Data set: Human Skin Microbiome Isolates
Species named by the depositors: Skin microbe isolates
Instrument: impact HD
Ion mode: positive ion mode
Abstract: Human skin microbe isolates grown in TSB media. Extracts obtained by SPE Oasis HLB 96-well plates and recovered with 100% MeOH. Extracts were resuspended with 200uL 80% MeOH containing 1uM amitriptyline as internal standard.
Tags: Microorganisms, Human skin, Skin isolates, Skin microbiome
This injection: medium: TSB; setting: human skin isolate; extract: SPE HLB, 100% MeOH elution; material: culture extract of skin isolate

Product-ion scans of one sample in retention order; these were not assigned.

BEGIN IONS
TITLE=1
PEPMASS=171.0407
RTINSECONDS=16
79.020 2
80.016 2
81.024 2
94.034 3
96.050 2
106.035 6
123.041 3
124.049 9
134.034 100
135.037 15
137.021 1
152.046 19
153.050 3
171.040 2
END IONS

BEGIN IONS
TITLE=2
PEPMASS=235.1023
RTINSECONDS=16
70.030 5
81.011 4
82.019 8
83.027 6
93.013 7
110.042 100
111.045 4
146.036 4
154.050 5
162.080 17
166.039 5
207.105 8
217.090 8
235.102 51
END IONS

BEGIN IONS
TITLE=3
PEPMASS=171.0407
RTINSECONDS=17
79.021 3
80.017 2
81.024 3
94.034 3
96.050 3
106.035 7
107.041 2
123.040 3
124.048 9
134.034 100
135.037 15
152.046 19
153.050 2
171.040 3
END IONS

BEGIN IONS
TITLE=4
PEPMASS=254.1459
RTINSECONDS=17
70.030 4
98.029 15
122.069 4
125.044 25
154.051 2
166.112 4
167.096 43
168.099 3
169.111 2
194.109 11
195.093 100
196.096 9
197.107 3
254.146 9
END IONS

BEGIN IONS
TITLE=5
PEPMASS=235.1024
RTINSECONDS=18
70.030 5
82.019 10
83.028 6
93.013 5
110.042 100
111.045 4
128.023 4
146.035 17
154.050 5
162.080 14
166.038 5
207.105 5
217.090 7
235.102 43
END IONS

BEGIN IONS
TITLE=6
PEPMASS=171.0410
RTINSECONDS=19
70.030 5
77.005 2
79.020 3
80.016 2
94.035 4
106.035 8
123.041 2
124.049 12
125.052 2
134.034 100
135.038 14
152.047 19
153.049 2
171.041 7
END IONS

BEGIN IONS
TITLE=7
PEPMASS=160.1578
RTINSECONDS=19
72.047 28
82.946 10
83.983 19
92.989 49
111.999 16
112.961 12
115.025 14
121.006 8
126.100 34
130.039 100
130.975 18
131.042 10
132.055 23
143.048 25
END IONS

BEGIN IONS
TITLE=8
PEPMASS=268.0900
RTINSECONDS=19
98.944 2
110.042 1
112.962 2
119.007 3
130.975 17
136.036 100
137.039 5
141.041 2
148.988 14
167.000 9
176.985 5
194.998 3
210.105 2
211.089 6
END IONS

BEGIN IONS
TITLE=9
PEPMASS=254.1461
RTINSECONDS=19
70.031 8
98.030 11
110.042 5
122.069 6
125.045 20
166.109 4
167.096 43
168.099 5
194.109 12
195.093 100
196.095 10
197.108 4
220.090 3
254.145 11
END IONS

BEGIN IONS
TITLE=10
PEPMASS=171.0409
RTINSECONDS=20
79.020 3
80.016 2
81.023 2
94.034 2
96.050 2
106.036 6
123.041 3
124.048 9
134.034 100
135.038 16
137.022 2
152.047 19
153.049 3
171.040 2
END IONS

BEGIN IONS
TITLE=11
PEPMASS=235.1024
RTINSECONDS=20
70.030 5
82.020 7
83.028 5
93.013 5
110.042 100
111.045 5
121.012 4
146.035 5
154.050 5
162.079 19
166.039 5
207.105 9
217.091 9
235.102 61
END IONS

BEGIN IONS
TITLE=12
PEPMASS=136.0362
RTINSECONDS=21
82.007 2
91.022 12
91.992 20
92.026 3
94.010 3
107.020 3
109.047 3
110.005 4
119.007 100
136.037 32
END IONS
